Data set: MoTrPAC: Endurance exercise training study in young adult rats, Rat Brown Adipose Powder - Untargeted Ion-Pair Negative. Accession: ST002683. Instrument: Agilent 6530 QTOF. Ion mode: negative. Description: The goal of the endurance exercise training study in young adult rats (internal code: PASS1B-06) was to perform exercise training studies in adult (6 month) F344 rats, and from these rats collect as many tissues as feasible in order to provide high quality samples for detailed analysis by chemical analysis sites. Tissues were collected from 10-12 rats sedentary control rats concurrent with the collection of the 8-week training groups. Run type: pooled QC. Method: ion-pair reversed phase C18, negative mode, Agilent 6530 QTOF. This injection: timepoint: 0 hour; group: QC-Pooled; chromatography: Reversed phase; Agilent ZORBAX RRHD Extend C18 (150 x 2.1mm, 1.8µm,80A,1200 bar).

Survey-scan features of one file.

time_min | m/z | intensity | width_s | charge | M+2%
0.13 | 552.892 | 3.2e3 | 23 | - | -
0.29 | 368.922 | 2.7e3 | 8 | - | -
0.33 | 550.889 | 2.7e3 | 52 | - | -
0.34 | 576.931 | 3.0e3 | 9 | - | -
0.36 | 270.942 | 2.3e3 | 24 | - | -
0.36 | 354.942 | 2.3e3 | 42 | - | -
0.43 | 658.937 | 3.0e3 | 34 | - | -
0.44 | 562.973 | 2.2e3 | 8 | - | -
0.46 | 614.917 | 2.3e3 | 36 | - | -
0.49 | 612.900 | 2.1e3 | 30 | - | -
0.56 | 370.913 | 2.4e3 | 15 | - | -
0.58 | 558.960 | 3.4e3 | 23 | - | -
0.59 | 545.002 | 2.2e3 | 10 | - | -
0.59 | 258.993 | 2.2e3 | 35 | - | -
0.68 | 358.961 | 2.1e3 | 8 | - | -
0.68 | 464.986 | 2.1e3 | 25 | - | -
0.73 | 117.929 | 2.2e3 | 21 | - | -
0.76 | 634.887 | 2.5e3 | 14 | - | -
0.83 | 576.932 | 2.7e3 | 8 | - | -
0.83 | 640.956 | 2.3e3 | 20 | - | -
0.83 | 458.969 | 2.0e3 | 35 | - | -
0.89 | 552.887 | 2.5e3 | 14 | - | -
0.89 | 540.965 | 2.4e3 | 7 | - | -
0.91 | 130.945 | 3.2e3 | 6 | - | -
0.93 | 574.956 | 3.4e3 | 11 | - | -
0.93 | 545.012 | 2.3e3 | 6 | - | -
0.94 | 616.929 | 2.8e3 | 16 | - | -
0.96 | 99.926 | 2.0e3 | 10 | - | -
0.99 | 520.974 | 8.5e3 | 6 | - | -
0.99 | 558.960 | 8.4e3 | 4 | - | -
1.01 | 651.035 | 8.9e3 | 7 | - | -
1.01 | 1032.983 | 5.9e3 | 5 | - | -
1.01 | 1114.980 | 5.1e3 | 6 | - | -
1.01 | 1176.965 | 3.3e3 | 6 | - | -
1.03 | 1130.962 | 5.9e3 | 6 | - | -
1.06 | 1116.950 | 1.0e4 | 8 | - | -
1.06 | 496.977 | 8.4e3 | 4 | - | -
1.06 | 1182.980 | 7.8e3 | 6 | - | -
1.06 | 676.966 | 7.1e3 | 6 | - | -
1.06 | 940.964 | 3.7e3 | 6 | - | -
1.08 | 1050.929 | 4.9e3 | 8 | - | -
1.08 | 1147.941 | 4.4e3 | 7 | - | -
1.08 | 1081.965 | 3.7e3 | 6 | - | -
1.09 | 1171.954 | 5.8e3 | 6 | - | -
1.09 | 1141.949 | 5.7e3 | 7 | - | -
1.09 | 1179.952 | 5.6e3 | 6 | 1 | 58
1.09 | 1097.949 | 5.4e3 | 6 | - | -
1.09 | 1196.924 | 4.9e3 | 8 | - | -
1.09 | 1099.949 | 4.0e3 | 6 | - | -
1.09 | 783.045 | 3.4e3 | 5 | - | -
1.09 | 1189.441 | 3.3e3 | 8 | - | -
1.11 | 863.968 | 6.8e3 | 8 | - | -
1.11 | 1048.944 | 4.8e3 | 5 | - | -
1.11 | 158.996 | 4.4e3 | 6 | - | -
1.11 | 1000.952 | 4.3e3 | 6 | - | -
1.11 | 1148.921 | 4.1e3 | 8 | - | -
1.11 | 227.110 | 4.1e3 | 5 | - | -
1.11 | 909.010 | 4.1e3 | 6 | - | -
1.11 | 1061.010 | 2.7e3 | 5 | - | -
1.13 | 803.015 | 4.4e3 | 6 | - | -
1.13 | 705.039 | 4.2e3 | 5 | - | -
1.13 | 682.101 | 4.1e3 | 6 | - | -
1.18 | 116.928 | 7.9e3 | 4 | - | -
1.23 | 325.125 | 9.0e3 | 4 | - | -
1.23 | 150.079 | 8.9e3 | 4 | - | -
1.23 | 573.223 | 7.7e3 | 3 | - | -
1.23 | 345.143 | 6.0e3 | 4 | - | -
1.23 | 375.153 | 5.3e3 | 3 | - | -
1.23 | 127.052 | 3.6e3 | 4 | - | -
1.23 | 133.041 | 3.6e3 | 4 | - | -
1.23 | 268.103 | 2.3e3 | 4 | - | -
1.24 | 412.126 | 9.7e3 | 3 | - | -
1.24 | 535.142 | 9.5e3 | 4 | - | -
1.24 | 750.199 | 6.7e3 | 3 | - | -
1.24 | 471.151 | 6.3e3 | 4 | - | -
1.24 | 271.004 | 6.3e3 | 8 | - | -
1.24 | 882.284 | 4.7e3 | 3 | - | -
1.24 | 286.978 | 2.3e3 | 4 | - | -
1.26 | 714.107 | 9.7e3 | 3 | - | -
1.26 | 1140.267 | 5.2e3 | 4 | - | -
1.26 | 339.063 | 4.7e3 | 7 | - | -
1.28 | 616.130 | 8.1e3 | 4 | - | -
1.28 | 376.102 | 3.8e3 | 7 | - | -
1.28 | 521.034 | 3.0e3 | 4 | - | -
1.28 | 503.047 | 2.6e3 | 4 | - | -
1.28 | 216.045 | 2.6e3 | 6 | - | -
1.28 | 299.105 | 2.4e3 | 4 | - | -
1.29 | 786.119 | 8.0e3 | 4 | - | -
1.29 | 720.162 | 4.7e3 | 4 | - | -
1.29 | 391.104 | 2.4e3 | 5 | - | -
1.29 | 666.211 | 2.4e3 | 5 | - | -
1.29 | 81.954 | 2.3e3 | 7 | - | -
1.29 | 791.227 | 2.3e3 | 3 | - | -
1.29 | 375.108 | 2.1e3 | 4 | - | -
1.31 | 536.090 | 8.2e3 | 4 | - | -
1.31 | 543.163 | 4.9e3 | 5 | 1 | -
1.31 | 799.243 | 4.6e3 | 3 | - | -
1.31 | 466.124 | 3.9e3 | 8 | 1 | -
1.31 | 437.146 | 2.8e3 | 5 | - | -
1.31 | 417.097 | 2.2e3 | 5 | - | -
1.31 | 111.947 | 2.1e3 | 7 | - | -
1.33 | 905.386 | 9.9e3 | 4 | - | -
1.33 | 649.298 | 9.5e3 | 4 | - | -
1.33 | 255.077 | 6.7e3 | 4 | - | -
1.33 | 118.051 | 5.7e3 | 8 | - | -
1.33 | 573.128 | 5.6e3 | 4 | - | -
1.33 | 174.088 | 5.3e3 | 4 | - | -
1.33 | 292.081 | 4.2e3 | 7 | - | -
1.33 | 518.228 | 4.0e3 | 4 | - | -
1.33 | 405.121 | 3.3e3 | 6 | - | -
1.33 | 131.082 | 2.9e3 | 7 | - | -
1.33 | 334.082 | 2.3e3 | 5 | - | -
1.33 | 164.039 | 2.3e3 | 5 | - | -
1.33 | 664.212 | 2.2e3 | 4 | - | -
1.33 | 628.176 | 2.0e3 | 7 | - | -
1.34 | 397.117 | 9.6e3 | 4 | 1 | -
1.34 | 367.106 | 8.6e3 | 4 | - | -
1.34 | 427.128 | 8.2e3 | 4 | - | -
1.34 | 261.132 | 7.5e3 | 4 | - | -
1.34 | 392.201 | 7.1e3 | 4 | - | -
1.34 | 458.193 | 5.4e3 | 5 | - | -
1.34 | 307.115 | 5.4e3 | 6 | - | -
1.34 | 310.126 | 4.9e3 | 6 | 1 | -
1.34 | 785.408 | 4.7e3 | 3 | - | -
1.34 | 166.029 | 4.2e3 | 4 | - | -
1.34 | 1045.010 | 3.8e3 | 5 | - | -
1.34 | 157.037 | 3.3e3 | 5 | - | -
1.34 | 518.157 | 2.9e3 | 7 | - | -
1.34 | 430.148 | 2.9e3 | 5 | - | -
1.36 | 283.114 | 5.9e3 | 6 | - | -
1.36 | 277.060 | 4.1e3 | 6 | - | -
1.36 | 472.178 | 2.3e3 | 5 | - | -
1.38 | 271.106 | 3.3e3 | 7 | - | -
1.38 | 114.056 | 3.3e3 | 5 | - | -
1.38 | 665.217 | 2.3e3 | 4 | - | -
1.39 | 139.985 | 7.2e3 | 6 | - | -
1.39 | 173.093 | 7.2e3 | 5 | - | -
1.39 | 313.128 | 7.1e3 | 4 | - | -
1.39 | 307.074 | 4.0e3 | 8 | - | -
1.41 | 168.043 | 7.2e3 | 16 | - | -
1.41 | 103.041 | 5.1e3 | 5 | - | -
1.41 | 253.095 | 4.7e3 | 4 | - | -
1.41 | 396.130 | 3.3e3 | 4 | - | -
1.41 | 506.144 | 2.7e3 | 13 | - | -
1.41 | 474.139 | 2.4e3 | 5 | - | -
1.41 | 293.063 | 2.2e3 | 7 | - | -
1.41 | 358.140 | 2.1e3 | 9 | - | -
1.43 | 260.149 | 7.5e3 | 8 | - | -
1.43 | 299.138 | 7.4e3 | 6 | - | -
1.43 | 281.126 | 7.3e3 | 7 | - | -
1.43 | 464.097 | 6.1e3 | 15 | - | -
1.43 | 243.061 | 4.2e3 | 5 | - | -
1.43 | 304.155 | 4.2e3 | 10 | - | -
1.43 | 611.142 | 3.7e3 | 15 | - | -
1.43 | 349.093 | 2.4e3 | 9 | - | -
1.43 | 404.126 | 2.4e3 | 4 | - | -
1.43 | 343.125 | 2.3e3 | 9 | - | -
1.43 | 299.054 | 2.1e3 | 6 | - | -
1.43 | 422.148 | 2.1e3 | 7 | - | -
1.44 | 279.075 | 8.4e3 | 9 | - | -
1.44 | 411.166 | 4.7e3 | 5 | - | -
1.44 | 418.138 | 4.7e3 | 7 | 1 | -
1.44 | 354.109 | 4.0e3 | 9 | - | -
1.44 | 346.080 | 2.9e3 | 12 | - | -
1.44 | 393.193 | 2.6e3 | 6 | - | -
1.44 | 292.033 | 2.5e3 | 12 | - | -
1.44 | 398.210 | 2.3e3 | 4 | - | -
1.44 | 265.166 | 2.3e3 | 9 | - | -
1.44 | 368.077 | 2.2e3 | 7 | - | -
1.44 | 418.178 | 2.1e3 | 7 | - | -
1.44 | 441.072 | 2.1e3 | 11 | - | -
1.44 | 412.118 | 2.1e3 | 9 | - | -
1.44 | 399.113 | 2.1e3 | 6 | - | -
1.46 | 198.075 | 5.8e3 | 11 | - | -
1.46 | 284.091 | 5.2e3 | 10 | - | -
1.46 | 179.056 | 3.9e3 | 13 | - | -
1.46 | 336.136 | 3.9e3 | 8 | - | -
1.46 | 331.119 | 3.3e3 | 8 | - | -
1.46 | 423.153 | 2.9e3 | 8 | - | -
1.46 | 214.181 | 2.8e3 | 13 | - | -
1.46 | 355.060 | 2.8e3 | 9 | - | -
1.46 | 475.197 | 2.8e3 | 5 | - | -
1.46 | 435.109 | 2.7e3 | 5 | - | -
1.46 | 436.111 | 2.6e3 | 9 | - | -
1.46 | 431.095 | 2.1e3 | 7 | - | -
1.46 | 518.113 | 2.1e3 | 10 | - | -
1.46 | 356.102 | 2.0e3 | 9 | - | -
1.48 | 296.135 | 7.0e3 | 10 | - | -
1.48 | 301.152 | 6.0e3 | 9 | - | -
1.48 | 274.061 | 5.9e3 | 11 | - | -
1.48 | 297.052 | 2.8e3 | 7 | - | -
1.48 | 413.121 | 2.6e3 | 10 | - | -
1.48 | 456.041 | 2.2e3 | 10 | - | -
1.48 | 89.025 | 2.1e3 | 12 | - | -
1.48 | 442.076 | 2.1e3 | 12 | - | -
1.48 | 458.046 | 2.1e3 | 11 | - | -
1.49 | 356.064 | 3.1e3 | 11 | - | -
1.49 | 379.053 | 2.7e3 | 11 | - | -
1.51 | 360.076 | 2.6e3 | 13 | - | -
1.51 | 377.042 | 2.5e3 | 8 | - | -
